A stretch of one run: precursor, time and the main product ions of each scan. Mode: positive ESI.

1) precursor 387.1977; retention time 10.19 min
120.0998 -- 4
153.0914 -- 4
158.0878 -- 3
174.9921 -- 4
177.1095 -- 4
188.9060 -- 4
267.0509 -- 4
299.1554 -- 7
317.9477 -- 6
341.1912 -- 9
343.1637 -- 3
385.2516 -- 31
387.2015 -- 100

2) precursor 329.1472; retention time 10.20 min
124.0869 -- 14
171.0906 -- 10
283.1719 -- 12
286.3094 -- 7
289.1602 -- 7
310.1643 -- 6
327.1520 -- 8
327.2237 -- 14
327.2554 -- 12
327.3736 -- 16
329.1521 -- 100

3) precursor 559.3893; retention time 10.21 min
87.0429 -- 82
172.0571 -- 67
175.0334 -- 48
239.0168 -- 35
254.9744 -- 41
311.2870 -- 39
319.1248 -- 46
344.1349 -- 33
371.0897 -- 48
393.2191 -- 57
401.2064 -- 30
458.2843 -- 54
462.1584 -- 41
473.2585 -- 33
474.7596 -- 35
514.3627 -- 48
515.3127 -- 100
516.3240 -- 83
523.0018 -- 46
556.3734 -- 44
556.4102 -- 39
556.5311 -- 41
557.2507 -- 44
557.3645 -- 83
557.4726 -- 52
557.5189 -- 67

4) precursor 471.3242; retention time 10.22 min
134.1041 -- 4
138.9816 -- 5
159.0976 -- 4
216.9681 -- 4
220.9606 -- 2
273.0937 -- 4
315.2946 -- 4
392.1302 -- 3
400.1580 -- 4
405.2424 -- 3
407.2719 -- 5
408.2177 -- 5
425.3224 -- 7
427.2755 -- 3
455.9810 -- 5
461.3079 -- 3
468.5378 -- 3
468.9453 -- 4
468.9713 -- 4
469.1129 -- 4
469.2090 -- 3
469.4517 -- 5
469.5337 -- 3
469.6839 -- 3
471.3309 -- 100

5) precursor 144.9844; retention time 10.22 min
121.9652 -- 100
122.9687 -- 4
131.9630 -- 14
144.9809 -- 12

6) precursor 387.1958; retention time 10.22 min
227.0877 -- 4
278.9789 -- 4
307.1479 -- 3
341.1928 -- 5
342.2011 -- 4
385.2543 -- 31
385.2898 -- 8
385.6938 -- 3
387.1991 -- 100

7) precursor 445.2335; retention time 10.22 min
90.9721 -- 4
219.0982 -- 4
290.1910 -- 5
322.2529 -- 3
332.1237 -- 4
357.1769 -- 4
361.0272 -- 4
384.1148 -- 3
399.2367 -- 11
400.2454 -- 5
401.0626 -- 4
411.3049 -- 3
442.2175 -- 3
443.1517 -- 5
443.2480 -- 4
443.3271 -- 22
445.2386 -- 100

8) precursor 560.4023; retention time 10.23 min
139.0742 -- 41
158.9633 -- 52
163.1470 -- 80
196.9805 -- 39
214.1567 -- 41
224.9923 -- 42
226.1128 -- 37
249.9934 -- 36
253.1395 -- 33
298.7850 -- 70
311.1418 -- 44
341.1413 -- 28
374.9686 -- 28
394.9762 -- 42
457.2736 -- 44
467.2660 -- 31
475.2822 -- 47
493.0218 -- 31
513.3933 -- 50
515.3181 -- 100
516.3131 -- 47
522.2644 -- 41
556.8171 -- 31
557.3624 -- 84
557.4621 -- 39
557.5670 -- 36
558.3533 -- 33
558.5466 -- 30

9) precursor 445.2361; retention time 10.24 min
112.0342 -- 5
140.0407 -- 4
229.1425 -- 4
243.0629 -- 6
257.9429 -- 3
271.1586 -- 5
309.1285 -- 5
357.1845 -- 5
383.2402 -- 4
399.2244 -- 12
443.2654 -- 9
443.2978 -- 24
445.2399 -- 100

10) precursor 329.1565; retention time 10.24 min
85.1017 -- 6
91.0570 -- 7
158.9633 -- 12
168.1407 -- 4
245.1885 -- 6
283.1566 -- 13
286.9867 -- 7
327.2037 -- 5
329.1557 -- 100

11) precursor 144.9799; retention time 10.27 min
121.9656 -- 100
122.9684 -- 6
131.9612 -- 22
144.9803 -- 54

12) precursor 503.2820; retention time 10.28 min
172.0951 -- 4
198.0854 -- 4
228.9515 -- 3
282.2805 -- 4
293.7361 -- 4
312.3051 -- 4
368.9565 -- 4
394.0563 -- 3
399.2472 -- 6
411.2620 -- 3
447.2664 -- 4
457.2889 -- 11
458.2477 -- 3
458.2816 -- 4
462.9935 -- 2
464.9695 -- 4
469.2979 -- 3
500.9579 -- 5
501.3293 -- 13
501.3896 -- 3
503.2819 -- 100

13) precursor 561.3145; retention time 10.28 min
160.9623 -- 5
282.2823 -- 9
312.0536 -- 4
424.2745 -- 4
428.0933 -- 6
457.2622 -- 8
515.3254 -- 14
516.3157 -- 4
558.9885 -- 4
559.1318 -- 4
559.3824 -- 100
559.4424 -- 12
559.5162 -- 32

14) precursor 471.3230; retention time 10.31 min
190.9013 -- 5
205.1195 -- 6
345.2276 -- 4
400.3932 -- 5
407.2183 -- 5
409.2140 -- 4
426.3329 -- 4
427.2625 -- 3
430.9953 -- 4
452.7976 -- 7
467.9601 -- 6
468.2140 -- 3
468.5503 -- 11
469.2482 -- 11
469.3427 -- 6
471.3296 -- 100

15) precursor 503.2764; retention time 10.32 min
109.0164 -- 4
140.9687 -- 4
208.9649 -- 3
286.9885 -- 3
336.9918 -- 4
357.1944 -- 3
366.9699 -- 3
394.9819 -- 4
417.0021 -- 4
420.9966 -- 4
421.8242 -- 3
437.1915 -- 8
444.2289 -- 3
457.2804 -- 7
458.2504 -- 5
458.9005 -- 2
498.3595 -- 5
501.3355 -- 19
503.2827 -- 100

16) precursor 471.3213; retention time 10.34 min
133.0825 -- 64
168.1919 -- 40
205.1243 -- 53
319.9155 -- 36
410.2143 -- 68
427.4459 -- 34
453.0472 -- 38
465.3088 -- 43
467.5222 -- 34
469.1955 -- 34
469.3061 -- 100

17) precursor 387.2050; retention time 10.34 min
80.9470 -- 4
173.0070 -- 6
304.9836 -- 5
321.2278 -- 3
329.3299 -- 3
340.8971 -- 4
341.1955 -- 7
342.2040 -- 4
344.9828 -- 5
384.8392 -- 3
385.2560 -- 40
387.2007 -- 100

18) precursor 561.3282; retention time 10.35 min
89.0566 -- 3
107.9673 -- 4
124.0844 -- 4
168.0729 -- 4
175.1385 -- 6
218.9877 -- 5
226.1212 -- 3
299.1652 -- 4
311.3186 -- 4
391.0654 -- 4
427.2723 -- 4
428.2695 -- 3
457.2772 -- 5
459.2977 -- 3
479.3197 -- 10
515.3232 -- 8
529.4118 -- 3
533.2795 -- 4
543.3553 -- 3
559.3789 -- 74
559.5173 -- 29
561.3227 -- 100

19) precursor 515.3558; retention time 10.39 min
90.9753 -- 5
161.1066 -- 3
175.0218 -- 5
184.8931 -- 3
191.1780 -- 4
242.8456 -- 3
299.1240 -- 3
308.7141 -- 4
315.1646 -- 4
322.2238 -- 6
327.2049 -- 3
345.0033 -- 4
347.0544 -- 5
461.9340 -- 4
469.3317 -- 5
479.3153 -- 3
507.0939 -- 3
512.3610 -- 3
512.5183 -- 5
513.3353 -- 13
513.5001 -- 4
515.3568 -- 100

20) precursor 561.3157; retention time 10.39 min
81.0284 -- 5
90.0630 -- 5
139.0722 -- 5
190.9199 -- 4
281.2968 -- 4
291.1015 -- 4
513.3918 -- 4
515.3127 -- 9
516.3156 -- 5
549.8550 -- 5
558.3865 -- 9
559.3845 -- 100
559.5171 -- 97

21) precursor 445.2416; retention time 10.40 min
90.0623 -- 7
134.0969 -- 6
140.0718 -- 7
146.0905 -- 9
200.9549 -- 4
277.9052 -- 5
289.9960 -- 7
376.9430 -- 4
398.2911 -- 5
399.2292 -- 25
400.9170 -- 4
401.2470 -- 4
424.9595 -- 8
425.3123 -- 7
443.1446 -- 5
443.2186 -- 4
443.2881 -- 27
443.3298 -- 29
445.2421 -- 100

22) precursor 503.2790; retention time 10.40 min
126.0670 -- 8
157.0483 -- 5
175.0363 -- 5
186.9963 -- 6
198.0860 -- 3
283.2678 -- 3
289.0722 -- 3
336.8802 -- 6
353.2255 -- 4
457.2768 -- 15
459.2076 -- 6
464.9707 -- 4
486.3129 -- 4
500.2725 -- 5
501.2505 -- 4
501.3426 -- 12
503.2812 -- 100

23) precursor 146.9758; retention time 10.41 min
116.9536 -- 5
123.9634 -- 100
132.9612 -- 6
133.9580 -- 27
146.9786 -- 51

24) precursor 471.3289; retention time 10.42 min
80.9505 -- 7
143.1871 -- 5
203.1300 -- 5
233.1954 -- 3
243.0813 -- 3
351.2156 -- 3
354.2693 -- 3
371.0030 -- 3
410.2225 -- 3
428.9672 -- 5
468.2286 -- 3
468.9915 -- 4
469.1580 -- 3
469.2471 -- 5
469.3535 -- 5
471.3283 -- 100

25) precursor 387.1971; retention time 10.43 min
148.9780 -- 3
178.9767 -- 3
220.9719 -- 4
289.2451 -- 3
317.0138 -- 5
321.1419 -- 3
338.3523 -- 3
341.1892 -- 13
341.2214 -- 7
342.1920 -- 4
385.2609 -- 20
385.2965 -- 9
387.1981 -- 100

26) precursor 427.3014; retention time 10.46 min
171.1345 -- 5
190.9667 -- 5
245.0499 -- 7
295.0789 -- 7
339.1381 -- 8
407.1468 -- 5
425.2055 -- 6
427.3061 -- 100

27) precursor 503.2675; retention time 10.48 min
133.0737 -- 37
151.0387 -- 25
171.0969 -- 26
230.1560 -- 36
243.1135 -- 24
252.2692 -- 33
255.2348 -- 33
266.2511 -- 20
307.3141 -- 24
326.2010 -- 21
339.1918 -- 29
341.1980 -- 29
375.0418 -- 31
409.2871 -- 25
434.3248 -- 30
437.2080 -- 24
457.2206 -- 32
457.2755 -- 100
458.2697 -- 18
483.2950 -- 22
500.9529 -- 23
500.9944 -- 32
501.1856 -- 22
501.3526 -- 68
501.3939 -- 21

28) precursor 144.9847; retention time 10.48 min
121.9642 -- 100
122.9656 -- 9
131.9596 -- 21
144.9810 -- 25

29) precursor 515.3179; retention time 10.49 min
87.0448 -- 86
257.2657 -- 78
288.9923 -- 76
351.1778 -- 62
380.9922 -- 46
393.2026 -- 46
428.1857 -- 54
445.2041 -- 68
455.3334 -- 89
472.9960 -- 76
473.0269 -- 62
473.2516 -- 46
477.3130 -- 54
499.3084 -- 62
512.5086 -- 68
513.0055 -- 76
513.4704 -- 100

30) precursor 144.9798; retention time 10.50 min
121.9656 -- 100
123.9721 -- 4
131.9627 -- 12
144.9810 -- 54

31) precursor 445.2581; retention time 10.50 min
124.0871 -- 14
160.9734 -- 14
166.0945 -- 17
275.0851 -- 14
277.0606 -- 19
285.1314 -- 16
357.1783 -- 15
375.0503 -- 15
399.2330 -- 72
400.2339 -- 16
429.3326 -- 15
438.9279 -- 18
442.3164 -- 26
443.2986 -- 100

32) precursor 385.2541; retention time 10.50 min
80.9463 -- 10
205.1977 -- 7
217.0788 -- 7
235.1104 -- 9
283.1608 -- 9
303.2959 -- 7
304.9847 -- 8
324.1556 -- 9
339.3353 -- 10
341.1879 -- 18
342.1909 -- 7
383.1767 -- 10
383.2173 -- 6
383.2754 -- 94
385.2572 -- 100

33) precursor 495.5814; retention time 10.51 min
98.9818 -- 34
115.0745 -- 18
175.1469 -- 18
187.0348 -- 29
203.1225 -- 16
243.2928 -- 21
257.1227 -- 12
262.1791 -- 16
270.3245 -- 21
282.9572 -- 14
289.1494 -- 14
328.0904 -- 16
332.8441 -- 15
335.3512 -- 13
336.7961 -- 15
357.1295 -- 12
377.2051 -- 10
404.2535 -- 22
437.2059 -- 10
453.2033 -- 18
453.3164 -- 18
454.9629 -- 14
457.3349 -- 30
493.1618 -- 10
493.2312 -- 100
493.2730 -- 28
493.3111 -- 14
493.5400 -- 30

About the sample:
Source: Homo sapiens
Acquired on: maXis
Study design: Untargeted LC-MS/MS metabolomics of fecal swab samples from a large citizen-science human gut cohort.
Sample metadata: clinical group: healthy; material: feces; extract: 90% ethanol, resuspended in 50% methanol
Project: AmericanGut3K dataset
